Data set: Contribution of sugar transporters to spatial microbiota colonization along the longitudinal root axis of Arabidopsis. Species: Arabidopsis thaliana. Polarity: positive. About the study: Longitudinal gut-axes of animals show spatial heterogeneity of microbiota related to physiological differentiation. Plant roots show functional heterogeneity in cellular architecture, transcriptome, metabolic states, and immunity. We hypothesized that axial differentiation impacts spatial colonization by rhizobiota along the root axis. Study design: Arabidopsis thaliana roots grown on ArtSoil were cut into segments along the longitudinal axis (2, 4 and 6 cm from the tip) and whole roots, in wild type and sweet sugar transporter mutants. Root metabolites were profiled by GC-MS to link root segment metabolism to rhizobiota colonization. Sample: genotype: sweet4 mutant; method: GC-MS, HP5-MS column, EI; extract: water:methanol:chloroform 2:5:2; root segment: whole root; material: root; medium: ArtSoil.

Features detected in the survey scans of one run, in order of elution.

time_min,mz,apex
7.14,231.0,1.4e3
7.14,112.0,4.1e3
7.14,98.0,4.1e3
7.14,216.0,1.5e3
7.14,338.9,1.4e3
7.15,113.0,1.1e4
7.15,84.1,4.3e3
7.18,101.0,6.7e3
7.18,129.0,4.7e3
7.18,116.0,4.0e3
7.18,160.0,2.3e3
7.18,144.9,1.4e3
7.18,68.0,1.4e3
7.19,111.0,5.6e3
7.19,173.0,3.1e3
7.19,82.0,1.8e3
7.23,138.0,1.9e3
7.23,137.0,3.9e3
7.25,165.0,1.5e3
7.26,86.1,7.0e3
7.27,140.0,2.0e3
7.27,167.0,1.7e3
7.27,152.0,5.3e3
7.28,355.1,5.4e3
7.28,267.0,4.4e3
7.28,267.9,1.4e3
7.31,85.1,3.8e3
7.34,201.0,1.7e3
7.36,115.0,3.7e3
7.36,114.0,1.4e3
7.36,95.0,1.3e3
7.37,117.0,7.1e3
7.37,129.0,2.6e3
7.37,187.1,1.0e4
7.37,145.0,1.2e3
7.39,128.1,6.7e3
7.41,266.9,3.1e3
7.41,355.0,2.7e3
7.42,188.1,5.3e3
7.42,216.0,6.3e3
7.42,159.0,1.5e3
7.42,114.0,3.3e3
7.42,189.0,1.4e3
7.42,231.1,1.3e3
7.44,82.5,4.2e3
7.44,106.0,9.3e3
7.44,195.1,8.0e3
7.44,178.0,5.0e3
7.44,179.0,3.4e3
7.44,151.0,1.5e3
7.45,104.0,2.7e3
7.45,152.0,1.5e3
7.50,189.0,1.8e3
7.51,86.0,4.7e3
7.51,285.0,1.7e3
7.51,249.0,8.3e3
7.51,191.0,4.6e3
7.51,250.9,3.4e3
7.51,193.0,2.3e3
7.51,205.0,2.2e3
7.51,187.1,3.5e3
7.51,353.1,1.5e3
7.53,355.0,1.8e3
7.54,66.9,2.5e3
7.54,97.1,4.4e3
7.54,68.0,3.2e3
7.54,109.1,2.9e3
7.54,82.0,2.2e3
7.54,95.0,1.6e3
7.54,113.0,2.4e3
7.54,124.1,1.9e3
7.55,211.0,9.9e3
7.55,256.0,9.8e3
7.55,98.0,6.3e3
7.55,194.9,5.9e3
7.55,89.0,4.1e3
7.55,137.0,2.5e3
7.55,180.9,1.9e3
7.55,120.9,1.9e3
7.55,167.0,1.8e3
7.55,225.0,1.4e3
7.55,99.0,2.4e3
7.57,166.0,1.9e3
7.58,151.0,2.7e3
7.63,187.0,2.0e3
7.66,266.9,1.3e3
7.66,101.0,4.5e3
7.66,61.0,3.1e3
7.66,177.0,2.8e3
7.66,204.1,2.0e3
7.66,355.0,1.6e3
7.66,190.1,1.3e3
7.66,86.0,1.1e4
7.66,146.1,9.1e3
7.66,119.0,8.4e3
7.66,191.1,8.2e3
7.66,104.0,7.1e3
7.66,100.0,6.0e3
7.66,218.1,5.1e3
7.66,171.0,4.2e3
7.66,116.0,3.9e3
7.66,162.0,3.2e3
7.66,173.0,1.3e3
7.67,99.0,4.2e3
7.67,189.0,1.9e3
7.67,227.0,3.7e3
7.67,237.0,3.1e3
7.67,268.0,1.4e3
7.68,253.0,1.2e4
7.68,225.0,4.2e3
7.68,180.9,1.2e3
7.70,216.0,2.8e3
7.70,172.0,1.6e3
7.70,188.0,3.7e3
7.71,114.0,1.5e3
7.72,98.1,7.0e3
7.72,113.1,5.6e3
7.73,70.1,1.1e4
7.73,84.1,7.3e3
7.73,170.2,7.3e3
7.73,99.1,6.9e3
7.73,112.1,5.4e3
7.73,83.1,3.1e3
7.73,97.0,2.8e3
7.73,141.1,2.8e3
7.73,140.0,2.7e3
7.74,126.0,1.2e4
7.74,139.0,6.6e3
7.78,201.0,1.6e3
7.79,112.0,7.4e3
7.79,181.1,5.8e3
7.79,82.0,2.2e3
7.81,169.0,2.7e3
7.84,89.0,2.2e3
7.88,112.1,1.7e3
7.88,71.1,5.1e3
7.88,98.0,2.2e3
7.89,102.0,1.6e3
7.89,113.0,1.9e3
7.91,88.0,4.2e3
7.91,91.0,6.2e3
7.91,116.0,4.6e3
7.91,120.0,1.5e3
7.91,121.0,1.5e3
7.91,285.1,9.6e3
7.91,118.0,7.8e3
7.91,108.0,4.8e3
7.91,143.0,4.4e3
7.91,198.0,2.4e3
7.91,194.9,2.0e3
7.91,200.0,1.9e3
7.91,232.0,1.7e3
7.92,132.0,6.3e3
7.92,83.1,3.2e3
7.92,92.0,1.4e3
7.92,215.1,6.6e3
7.93,95.0,1.9e3
7.95,117.0,9.8e3
7.95,369.1,8.5e3
7.95,265.0,2.5e3
7.95,248.9,2.0e3
7.96,156.0,1.2e4
7.98,71.1,5.2e3
7.98,99.0,1.6e3
7.98,141.1,1.3e3
7.98,85.1,4.3e3
7.98,101.0,2.7e3
7.98,142.0,2.0e3
7.98,100.1,9.5e3
7.98,129.0,2.4e3
7.98,114.0,1.7e3
7.99,128.0,3.6e3
7.99,246.1,2.9e3
8.00,191.0,2.7e3
8.02,193.1,3.3e3
8.02,138.9,1.8e3
8.06,221.0,1.3e3
8.06,98.0,1.6e3
8.07,227.1,4.5e3
8.08,217.0,2.4e3
8.09,210.9,1.9e3
8.14,180.0,4.2e3
8.14,379.1,2.8e3
8.14,224.0,1.5e3
8.14,322.1,1.7e3
8.15,207.0,1.0e4
8.15,371.1,5.9e3
8.15,248.9,4.7e3
8.15,128.0,2.3e3
8.15,192.9,1.3e3
8.16,370.1,1.0e4
8.16,265.0,7.7e3
8.16,250.9,1.8e3
8.16,205.0,1.9e3
8.16,141.0,1.3e3
8.16,87.0,5.4e3
8.16,204.0,3.2e3
8.16,157.0,2.2e3
8.17,146.1,9.8e3
8.17,186.0,4.5e3
